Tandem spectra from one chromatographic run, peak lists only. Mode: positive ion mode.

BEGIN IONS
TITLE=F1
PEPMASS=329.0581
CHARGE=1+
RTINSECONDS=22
97.0284 100
104.9680 3
112.0503 3
121.9704 2
138.9733 4
164.9885 2
187.0029 1
194.9993 14
237.0101 27
311.0472 3
329.0572 55
END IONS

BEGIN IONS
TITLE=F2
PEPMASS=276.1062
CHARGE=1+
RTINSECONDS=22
96.0435 1
125.0167 18
126.0246 4
126.0537 2
138.0548 11
141.0115 18
143.0264 2
144.0653 3
157.0062 1
168.0645 2
173.0201 26
184.0901 1
185.0011 3
185.0616 4
185.0980 8
186.0761 1
200.0849 100
201.0927 2
202.1009 4
232.0932 20
244.0749 17
276.1032 18
END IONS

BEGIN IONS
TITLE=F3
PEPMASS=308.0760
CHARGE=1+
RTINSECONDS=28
99.0136 1
125.0172 1
126.0246 12
152.0035 1
157.0667 2
170.0143 3
170.0744 3
185.0980 100
201.0933 2
229.0878 31
245.0829 3
308.0737 14
END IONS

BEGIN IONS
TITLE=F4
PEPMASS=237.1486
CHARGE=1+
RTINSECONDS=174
79.0544 15
81.0701 19
91.0542 13
93.0700 28
95.0491 17
95.0856 14
97.0648 16
105.0698 21
107.0492 11
107.0854 35
117.0697 26
119.0854 21
121.0645 10
121.1010 11
123.0805 20
131.0854 39
133.1010 11
135.0805 48
135.1165 16
137.0961 12
145.1011 32
147.1172 11
149.1324 13
159.0805 19
159.1168 49
163.0750 11
173.1324 43
175.0309 47
175.1117 18
177.1273 37
183.1165 20
191.1430 41
193.1210 13
201.1269 66
219.1380 100
237.1467 66
END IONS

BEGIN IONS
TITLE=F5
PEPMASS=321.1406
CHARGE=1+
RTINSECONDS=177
122.0599 2
138.0913 5
164.0704 4
166.0497 2
202.0853 1
202.1227 2
212.1066 2
214.1225 2
215.1056 1
216.1013 2
229.1335 11
230.1170 7
240.1016 2
244.0968 1
257.1284 100
258.1124 68
259.1440 5
285.1232 13
286.1075 11
303.1329 40
304.1180 86
END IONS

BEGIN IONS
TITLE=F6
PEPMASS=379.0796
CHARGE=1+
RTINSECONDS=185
139.0844 16
158.1095 3
170.0478 33
171.0560 100
196.0936 5
203.0291 3
258.1122 3
267.1314 16
269.1287 4
299.1025 11
303.1086 15
332.0836 21
333.0919 4
347.0981 16
379.0789 82
END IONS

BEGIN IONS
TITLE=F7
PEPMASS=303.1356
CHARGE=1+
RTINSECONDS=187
79.0559 2
81.0715 3
83.0873 2
93.0714 3
95.0870 4
107.0871 3
109.1029 3
119.0871 3
121.1027 4
133.1011 4
135.1166 4
147.1185 2
149.1340 2
173.0725 2
189.1633 4
200.1078 2
212.1071 5
213.1645 2
214.1243 4
215.0820 5
215.1184 2
226.0868 1
228.0887 5
229.0983 6
229.1333 19
231.1742 2
240.1014 4
242.1038 3
243.1128 28
249.1848 6
257.1283 100
259.1440 3
260.0942 3
267.1955 3
275.1175 2
285.1232 94
END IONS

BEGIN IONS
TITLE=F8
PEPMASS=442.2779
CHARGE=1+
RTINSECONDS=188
99.9457 2
118.0097 2
140.0684 11
147.1135 2
233.2525 2
327.1012 3
339.2137 17
345.1125 6
355.2086 100
373.1063 11
383.2044 11
442.2786 39
END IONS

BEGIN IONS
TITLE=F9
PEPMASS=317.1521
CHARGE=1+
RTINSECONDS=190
134.0597 4
152.0697 7
174.0912 3
188.1061 4
229.1334 100
243.1481 4
255.1487 11
257.1283 46
261.1591 2
271.1438 46
273.1016 3
289.1556 52
299.1385 32
END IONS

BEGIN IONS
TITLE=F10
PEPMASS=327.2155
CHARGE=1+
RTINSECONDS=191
79.0543 7
81.0699 9
93.0699 7
95.0852 9
97.1011 7
105.0694 7
109.1012 7
119.0858 6
121.1011 7
123.0803 21
125.0960 7
127.0754 5
131.0858 9
133.1010 6
145.1008 8
218.0243 5
244.9246 4
250.2953 5
273.1846 13
291.1954 36
327.2138 100
END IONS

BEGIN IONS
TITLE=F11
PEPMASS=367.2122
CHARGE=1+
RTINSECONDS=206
349.1998 11
367.2101 100
END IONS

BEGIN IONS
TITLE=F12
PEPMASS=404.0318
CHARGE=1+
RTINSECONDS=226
158.1628 4
166.9704 4
179.1115 4
318.9770 43
344.9932 100
362.0201 62
404.0305 13
END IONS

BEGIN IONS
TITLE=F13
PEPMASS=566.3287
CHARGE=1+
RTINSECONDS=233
90.9190 2
107.0490 3
108.0528 2
160.9144 2
330.0425 2
431.1355 5
432.1438 3
463.2654 24
475.2276 2
479.2613 100
507.2554 32
522.1886 29
538.1827 4
566.3286 21
END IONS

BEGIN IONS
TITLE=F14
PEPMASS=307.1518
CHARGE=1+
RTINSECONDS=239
108.0918 2
133.1765 2
146.0398 1
307.1516 100
END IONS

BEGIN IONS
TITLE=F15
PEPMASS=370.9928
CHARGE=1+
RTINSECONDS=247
85.9323 3
168.0444 4
169.0477 7
205.0837 5
234.0867 13
261.0756 5
262.0821 16
289.0689 4
290.0778 8
305.7744 4
352.9817 7
370.9928 100
END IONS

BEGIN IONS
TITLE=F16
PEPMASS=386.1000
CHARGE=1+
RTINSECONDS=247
115.9311 2
354.0752 3
355.0812 100
356.0893 48
386.0992 41
END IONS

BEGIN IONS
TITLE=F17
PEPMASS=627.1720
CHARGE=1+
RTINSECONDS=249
77.1119 5
101.1260 5
107.0490 9
121.0283 15
144.0442 20
147.0442 9
182.8299 5
188.0345 7
202.0501 10
234.0902 13
242.0796 6
245.0823 21
273.0785 40
274.0862 11
293.1053 14
301.0731 75
319.0843 100
352.1336 40
379.1201 36
380.1284 32
389.1304 9
390.1109 9
406.1069 7
417.1248 24
429.1237 17
439.1051 9
457.1166 15
468.7343 6
487.1290 7
505.1548 11
523.1652 20
533.1496 19
551.1592 20
561.1421 11
END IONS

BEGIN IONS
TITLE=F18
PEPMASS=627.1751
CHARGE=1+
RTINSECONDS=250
89.9106 4
93.1024 4
106.8647 5
107.0491 12
144.0441 16
194.7716 5
202.0491 12
218.0703 6
234.0918 7
245.0834 18
273.0781 34
274.0858 7
290.0793 6
293.1051 16
301.0723 63
319.0840 100
352.1327 40
379.1208 36
380.1270 31
389.1285 12
401.1274 6
417.1243 30
429.1220 14
455.3385 6
457.1195 11
477.1598 6
495.0227 7
505.1561 6
523.1637 19
528.0864 6
533.1492 12
534.1553 6
551.1609 19
561.1470 10
END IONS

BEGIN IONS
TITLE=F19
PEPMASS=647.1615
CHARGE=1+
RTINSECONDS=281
88.8798 3
89.1058 3
125.0254 3
126.8748 3
127.1702 4
181.1815 4
312.0631 100
326.0794 18
327.0883 4
328.0401 62
343.0643 5
352.7157 4
END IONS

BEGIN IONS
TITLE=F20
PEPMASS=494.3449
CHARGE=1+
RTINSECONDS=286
174.1494 1
391.2815 21
407.2766 100
494.3452 44
END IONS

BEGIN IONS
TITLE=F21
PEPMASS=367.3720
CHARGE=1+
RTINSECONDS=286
81.0699 5
83.0856 3
90.9763 3
95.0857 4
98.9842 4
121.1011 4
123.1162 4
135.1165 6
219.2090 3
280.2759 3
308.2948 100
318.7885 3
329.7653 3
347.1707 6
349.2578 5
350.3149 4
367.3712 99
END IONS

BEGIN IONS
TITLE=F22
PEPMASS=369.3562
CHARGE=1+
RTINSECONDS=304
81.0700 1
83.0851 2
85.1007 2
95.0848 3
97.0757 2
114.1025 20
115.0857 5
175.0915 1
239.2351 2
256.2594 2
309.3266 13
310.3101 61
352.3317 25
369.3554 100
END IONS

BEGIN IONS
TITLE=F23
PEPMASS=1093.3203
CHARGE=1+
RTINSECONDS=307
383.1194 1
396.1265 2
397.1345 4
398.1434 6
412.1196 2
425.1271 2
489.1575 1
490.1672 3
491.1742 19
502.1652 2
517.1551 2
518.1603 5
519.1700 47
545.1525 1
546.1570 19
547.1638 100
END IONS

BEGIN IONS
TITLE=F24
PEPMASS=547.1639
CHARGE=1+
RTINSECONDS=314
107.0491 1
121.0280 1
343.2211 2
369.1391 1
374.1169 1
380.1281 1
383.1181 1
384.1266 1
385.1322 1
395.2848 1
396.1233 3
397.1328 10
398.1425 13
412.1204 1
425.1289 3
426.1360 1
463.1802 1
473.1624 2
474.1712 2
489.1605 1
490.1673 5
491.1748 35
501.1540 2
502.1616 4
518.1579 6
519.1693 73
547.1630 100
END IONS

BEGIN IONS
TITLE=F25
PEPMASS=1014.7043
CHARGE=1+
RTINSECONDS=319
110.0386 2
209.1308 2
316.7212 2
419.3138 26
435.3080 93
522.3764 100
END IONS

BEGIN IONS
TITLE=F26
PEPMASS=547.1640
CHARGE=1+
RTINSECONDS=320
195.0031 3
287.0257 1
289.1645 1
374.1187 2
385.1378 1
396.1267 3
397.1327 13
398.1421 13
399.1234 2
401.1266 1
412.1197 2
413.1205 1
425.1302 3
426.1333 1
474.1677 2
489.1573 2
490.1689 6
491.1750 36
501.1584 2
502.1656 2
518.1586 8
519.1693 79
530.1599 2
547.1631 100
END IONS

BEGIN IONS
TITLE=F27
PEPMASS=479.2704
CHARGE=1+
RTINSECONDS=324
97.0284 100
104.9679 3
115.0389 2
122.9785 2
138.9731 3
164.9890 4
194.9995 27
218.9995 3
237.0100 13
343.2207 8
393.3854 1
432.8734 1
479.2707 80
END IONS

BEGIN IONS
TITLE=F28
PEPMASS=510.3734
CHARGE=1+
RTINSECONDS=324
80.0264 3
81.0699 6
85.1010 4
93.0131 3
95.0854 4
140.0679 5
239.2384 4
276.1730 3
313.2737 26
407.3122 20
423.3075 100
510.3763 52
END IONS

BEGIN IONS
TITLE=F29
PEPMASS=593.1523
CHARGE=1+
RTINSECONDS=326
142.0254 1
276.9934 2
451.3954 2
501.1601 2
517.1525 7
518.1611 3
529.1552 6
545.1478 14
546.1569 100
547.1641 11
END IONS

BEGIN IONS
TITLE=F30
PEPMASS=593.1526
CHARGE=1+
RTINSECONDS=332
501.1586 2
517.1539 5
518.1611 4
529.1538 7
545.1490 15
546.1568 100
547.1646 15
550.1375 1
593.1527 1
END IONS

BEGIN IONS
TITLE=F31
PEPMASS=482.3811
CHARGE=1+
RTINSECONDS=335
379.3180 33
395.3129 100
482.3813 37
END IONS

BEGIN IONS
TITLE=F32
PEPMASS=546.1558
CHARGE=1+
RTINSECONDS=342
79.9390 1
150.8368 1
372.1247 1
388.3858 1
396.1284 2
397.1317 2
400.1202 2
424.1198 1
425.1258 5
473.1612 1
488.1507 2
489.1577 7
490.1636 7
500.1472 1
501.1587 5
517.1538 16
518.0899 1
518.1617 20
529.1516 4
546.1559 100
END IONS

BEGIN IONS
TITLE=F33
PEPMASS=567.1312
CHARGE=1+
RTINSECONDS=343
132.8539 5
134.9809 6
139.8589 6
220.2581 6
265.1367 6
268.2638 17
559.1083 7
567.1302 100
END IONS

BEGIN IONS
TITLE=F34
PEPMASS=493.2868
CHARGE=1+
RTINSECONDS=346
97.0284 100
104.9675 3
122.9789 4
138.9733 3
164.9892 6
194.9995 28
218.9979 2
237.0103 14
288.9264 2
449.7434 2
493.2862 81
END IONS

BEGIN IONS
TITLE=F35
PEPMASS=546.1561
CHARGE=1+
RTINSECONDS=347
82.0855 1
363.8729 2
396.1288 2
400.1185 2
425.1291 5
489.1561 6
490.1667 8
500.1452 2
501.1592 6
517.1527 16
518.1611 18
529.1479 4
546.1559 100
END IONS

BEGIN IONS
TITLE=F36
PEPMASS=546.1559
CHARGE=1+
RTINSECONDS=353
345.7326 4
358.8899 3
425.1308 4
433.2060 3
489.1590 5
490.1664 11
501.1561 4
517.1544 19
518.1632 20
529.1508 6
546.1552 100
END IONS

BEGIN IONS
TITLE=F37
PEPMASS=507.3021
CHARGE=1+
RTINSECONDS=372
97.0284 100
104.9679 5
115.0384 1
122.9786 2
138.9731 3
164.9890 5
194.9996 27
218.9997 3
237.0102 16
489.2947 1
507.3018 76
END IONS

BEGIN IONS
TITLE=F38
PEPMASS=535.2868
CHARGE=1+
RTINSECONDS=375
97.0284 100
218.9996 11
279.0194 4
318.6806 3
END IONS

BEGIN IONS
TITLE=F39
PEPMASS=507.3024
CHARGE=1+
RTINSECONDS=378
97.0284 100
104.9679 3
122.9786 2
138.9735 3
152.0565 2
163.0098 1
164.9889 6
194.9994 26
218.9999 3
237.0101 14
489.2922 2
507.3019 79
END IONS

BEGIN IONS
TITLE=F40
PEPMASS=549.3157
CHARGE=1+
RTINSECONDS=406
79.8732 2
85.1010 2
97.0284 100
104.9679 2
115.0388 2
132.0945 2
139.0388 2
164.9888 4
195.0001 3
215.1469 2
218.9990 8
223.0348 2
279.0202 5
420.2358 2
421.2389 5
433.2004 4
476.2186 5
493.2585 6
521.2537 13
549.3148 53
END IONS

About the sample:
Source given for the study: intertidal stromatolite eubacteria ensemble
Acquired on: Q Exactive
Preparation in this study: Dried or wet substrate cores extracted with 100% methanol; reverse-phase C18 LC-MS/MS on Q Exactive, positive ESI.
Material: stromatolite substrate core
Setting: Lower of pool
Time: day 2
Method: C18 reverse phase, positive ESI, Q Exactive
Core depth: top
Extract: methanol (100%)
Project: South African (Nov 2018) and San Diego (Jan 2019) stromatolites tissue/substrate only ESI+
